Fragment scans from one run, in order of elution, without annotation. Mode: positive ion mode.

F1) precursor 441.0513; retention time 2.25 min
168.0648   11
212.0907   9
213.0864   15
217.0941   20
223.1074   21
226.0698   30
227.1019   28
230.1007   13
237.1232   11
239.1018   11
240.0848   15
241.1174   31
251.1020   22
253.1172   31
254.1247   11
255.0979   9
255.1332   20
257.1124   16
258.0957   45
259.0900   16
265.1171   17
266.1256   9
267.1336   28
269.1133   9
271.0912   39
283.1277   698
285.1433   335
297.1423   39
299.1224   64
313.1380   130
314.1465   44
346.1345   9
377.1295   9
423.1359   22
426.0247   23
441.0500   999

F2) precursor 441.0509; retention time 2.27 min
168.0647   10
213.0864   11
217.0934   24
223.1071   20
226.0703   34
227.1016   26
230.1004   16
237.1223   12
239.1012   12
240.0864   16
241.1175   32
251.1014   24
253.1172   28
254.1253   15
255.0963   10
255.1319   15
257.1114   14
258.0959   48
259.0909   13
265.1168   18
267.1328   32
271.0913   37
281.1111   13
283.1276   746
284.1323   21
285.1432   347
286.1476   14
297.1431   33
299.1225   71
313.1381   126
314.1456   48
346.1345   10
395.1463   10
423.1370   14
426.0259   24
441.0498   999

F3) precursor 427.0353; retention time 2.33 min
198.0759   12
199.0716   11
203.0789   16
209.0926   13
212.0545   31
213.0863   25
216.0870   13
223.1075   13
226.0702   11
237.0863   24
239.1018   23
240.1093   10
241.1172   40
243.0963   15
244.0804   39
245.0780   11
251.1030   10
252.1103   11
253.1164   22
257.0762   29
267.0970   9
269.1121   728
271.1277   298
283.1278   27
285.1069   53
299.1223   128
300.1301   58
332.1200   11
335.1226   10
363.1172   11
381.1294   15
391.1101   11
409.1132   17
409.1681   23
412.0118   14
427.0344   999

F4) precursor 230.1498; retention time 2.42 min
130.0862   5
156.1020   6
166.0855   9
170.1177   8
184.1335   5
198.1479   89
202.0851   22
202.1211   10
212.0912   7
230.1503   999

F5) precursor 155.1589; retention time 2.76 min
91.0536   163
92.0599   273
93.0661   14
95.0485   8
109.0642   11
121.0974   708
155.1584   999

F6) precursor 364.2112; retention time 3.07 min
332.1840   66
364.2101   999

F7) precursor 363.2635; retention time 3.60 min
318.1336   7
332.1117   9
346.1274   18
346.1636   10
363.2628   999

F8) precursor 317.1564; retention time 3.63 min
185.1318   21
187.1117   18
197.0963   21
201.1268   18
215.1054   33
217.0857   17
219.1367   71
225.0921   18
225.1275   24
227.1062   19
229.0867   21
229.1200   31
239.1069   26
243.0998   43
243.1357   34
253.0860   20
253.1197   35
257.0915   36
257.1184   30
261.1963   24
271.1002   51
271.1284   77
271.1685   19
273.1221   20
275.1062   32
279.2049   76
281.1186   18
285.0872   44
285.1229   66
289.1156   35
289.1504   32
299.1003   80
299.1335   87
299.1692   98
300.1234   23
317.1520   999

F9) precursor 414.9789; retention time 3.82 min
57.0478   442
102.8555   382
135.9930   370
181.2299   412
234.1153   447
253.0626   468
266.0663   455
297.0471   486
341.0763   881
397.1347   999
397.1751   755

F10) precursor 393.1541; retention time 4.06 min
95.0480   22
155.0684   20
173.0951   20
182.1893   23
213.1247   18
245.1159   28
259.0951   18
283.1314   20
287.1265   26
289.1105   22
301.0795   21
301.1441   23
311.1271   21
313.1409   21
315.1280   39
319.1270   23
319.1602   14
329.1380   30
331.1507   29
332.1473   21
333.1049   30
333.1409   68
343.1235   26
347.1592   71
348.1427   24
349.1259   23
349.1745   56
351.1509   26
357.1338   36
361.1354   94
361.1747   25
374.1944   20
375.1061   25
375.1487   178
375.1906   64
393.1580   999

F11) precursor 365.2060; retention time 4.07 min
184.0957   7
238.9636   5
277.1174   9
301.1171   10
301.1422   8
305.1111   12
305.1451   8
315.1304   7
319.1245   10
319.1590   7
320.1456   7
323.1213   7
329.1378   5
333.1032   6
333.1415   21
337.1380   11
347.1104   11
347.1543   20
347.1978   10
365.2064   999

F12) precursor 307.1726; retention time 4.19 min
85.0835   14
105.0331   15
153.1098   15
185.1359   999
186.1392   81
275.1463   12
307.1723   751

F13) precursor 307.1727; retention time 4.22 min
85.0835   14
105.0330   14
153.1097   15
185.1358   999
186.1391   73
275.1461   13
307.1722   797

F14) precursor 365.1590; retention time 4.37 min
152.0699   52
205.0979   107
215.1068   42
217.1037   211
220.1198   73
227.1073   51
231.1004   48
241.1201   54
245.1146   70
255.1016   41
255.1366   53
259.0927   47
259.1306   73
269.1179   47
273.1135   62
273.1466   76
283.1322   62
287.1266   81
291.1275   67
301.1109   52
301.1443   126
305.1081   47
305.1444   92
315.1297   44
319.1200   55
319.1559   114
321.1262   49
329.1390   117
333.1057   89
333.1440   154
347.0250   102
347.1113   100
347.1519   201
347.2017   54
348.1432   55
365.1623   999

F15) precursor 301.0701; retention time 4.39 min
286.0462   15
301.0697   999

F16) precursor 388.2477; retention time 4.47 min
116.0701   9
204.1733   13
215.1379   17
236.1649   6
243.1357   5
265.1076   5
271.1635   6
282.1502   5
296.1331   5
300.1257   6
307.1165   5
314.1089   5
314.1446   6
324.1608   8
325.1264   6
328.1196   10
328.1561   13
342.1371   16
342.1675   14
344.1899   7
352.1209   8
352.1602   5
353.1204   5
356.1163   11
356.1555   6
356.2376   8
360.1454   7
360.1855   8
370.1270   19
370.1654   27
388.2471   999

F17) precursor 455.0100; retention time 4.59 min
127.0379   244
220.9544   999
231.9056   213
248.0580   260
437.1779   289

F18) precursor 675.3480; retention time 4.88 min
176.1062   220
177.1105   28
206.1164   23
216.1018   8
234.1111   27
293.1490   6
601.3453   247
602.3475   90
675.3452   999

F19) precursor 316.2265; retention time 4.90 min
99.0436   10
171.1158   9
212.1438   6
214.2160   13
255.2141   5
256.0945   9
256.1330   18
270.1138   11
270.1518   10
281.1377   6
284.0915   8
288.1266   7
288.1603   9
298.1113   14
298.1474   16
298.1814   9
298.2357   17
299.1028   7
299.1477   7
316.2242   999

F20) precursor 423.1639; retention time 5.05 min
149.0957   32
167.0692   32
173.0960   40
175.1119   33
241.1217   37
257.1166   42
271.1313   39
273.1477   38
275.1263   33
285.1120   41
285.1458   49
299.1280   54
299.1629   43
303.1224   37
317.1372   48
327.1236   45
331.1538   47
341.1375   60
341.1731   41
345.1309   67
345.1674   32
349.1264   63
359.1523   54
359.1853   41
361.1615   69
363.1423   71
373.1308   46
377.1591   82
379.1344   41
379.1737   41
387.1442   41
387.1797   43
391.1412   74
405.1488   112
405.2028   63
423.1588   999

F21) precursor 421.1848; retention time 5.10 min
136.0391   46
180.9883   86
196.0589   80
224.0547   96
255.1375   52
269.1146   64
283.0954   48
287.1273   61
297.1115   53
297.1461   64
301.1437   59
311.1635   55
315.1204   67
315.1583   53
325.1107   51
329.1383   73
339.1589   77
343.1247   309
347.1510   50
357.1323   57
357.1698   99
359.1454   57
359.1832   57
361.1288   75
361.1638   62
375.1360   70
375.1826   73
377.1529   66
377.1923   68
385.1318   55
385.1700   65
389.1180   80
389.1670   101
403.1297   127
403.1807   164
421.1876   999

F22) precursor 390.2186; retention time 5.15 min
206.4757   50
390.2182   999

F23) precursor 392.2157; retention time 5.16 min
143.1173   53
354.2415   28
355.2452   12
360.1422   5
361.1381   6
374.1586   8
392.2152   999

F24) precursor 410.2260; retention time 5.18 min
133.1005   6
154.0858   16
159.0801   5
186.0577   11
248.1644   18
350.1587   6
354.2398   27
365.1562   5
378.1529   10
392.2151   467
410.2244   999

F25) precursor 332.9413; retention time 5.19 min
199.1123   19
213.1273   23
217.0853   21
217.1227   23
220.9836   23
222.9799   28
227.1054   31
227.1413   27
229.1230   22
231.1014   19
231.1388   23
241.1203   33
243.1381   21
245.1142   26
245.1541   22
255.0976   28
255.1354   29
259.1068   33
259.1334   37
269.1172   29
269.1525   54
273.1146   56
273.1495   48
287.1255   43
287.1616   73
289.1429   19
289.8977   32
291.1341   60
297.1487   22
301.1167   63
301.1503   23
301.8983   999
305.1477   27
315.1253   52
315.1596   94
332.9432   19

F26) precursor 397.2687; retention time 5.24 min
121.0640   15
273.1112   11
279.2421   53
297.2525   80
302.0408   54
316.0565   64
317.0645   999
318.0672   22
319.1181   10
351.1577   11
365.1127   11
379.1804   11
379.2586   26
397.2686   262

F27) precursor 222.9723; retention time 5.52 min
95.0599   20
96.0676   210
222.9719   999

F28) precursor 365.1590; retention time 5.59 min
135.0795   30
177.0899   30
203.1058   39
217.1213   43
219.1003   31
222.2188   37
227.1054   43
231.0994   32
231.1372   34
241.1221   46
243.1366   33
245.0793   31
245.1155   55
255.0997   34
259.0951   31
259.1308   80
269.1161   56
273.1097   35
273.1462   49
277.1408   36
283.1315   50
287.1266   79
291.1240   38
301.1418   92
301.1780   40
303.1574   32
305.1371   112
315.1191   37
319.1508   88
329.1370   61
329.1728   50
333.0936   35
333.1329   87
347.1467   126
347.1842   76
365.1553   999

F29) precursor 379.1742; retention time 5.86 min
161.0948   36
163.0741   39
215.1044   39
217.1203   41
227.1047   36
229.1214   45
231.0994   42
233.1156   37
241.1216   66
245.1145   39
255.1375   58
259.1306   60
269.1140   39
269.1525   48
273.1103   61
273.1469   65
283.1317   82
287.1254   64
287.1622   56
297.1465   41
301.1062   38
301.1412   89
305.1356   41
315.1572   100
319.1159   43
319.1522   82
329.1367   68
333.1324   42
333.1680   99
335.1457   38
343.1521   70
347.1092   59
347.1466   95
361.1245   61
361.1623   166
379.1707   999

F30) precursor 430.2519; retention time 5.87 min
252.1583   10
290.1316   10
392.2776   43
393.2812   30
430.2518   999

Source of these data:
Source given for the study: environmental samples
Acquired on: LTQ Orbitrap Elite
Study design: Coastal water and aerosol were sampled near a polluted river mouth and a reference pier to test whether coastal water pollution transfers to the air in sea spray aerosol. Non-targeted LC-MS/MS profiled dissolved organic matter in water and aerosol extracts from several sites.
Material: seawater or river water
Latitude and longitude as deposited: 32.63 N, 117.14 W
Method: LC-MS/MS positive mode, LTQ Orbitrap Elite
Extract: PPL solid-phase extraction
Setting: surf zone
Dataset: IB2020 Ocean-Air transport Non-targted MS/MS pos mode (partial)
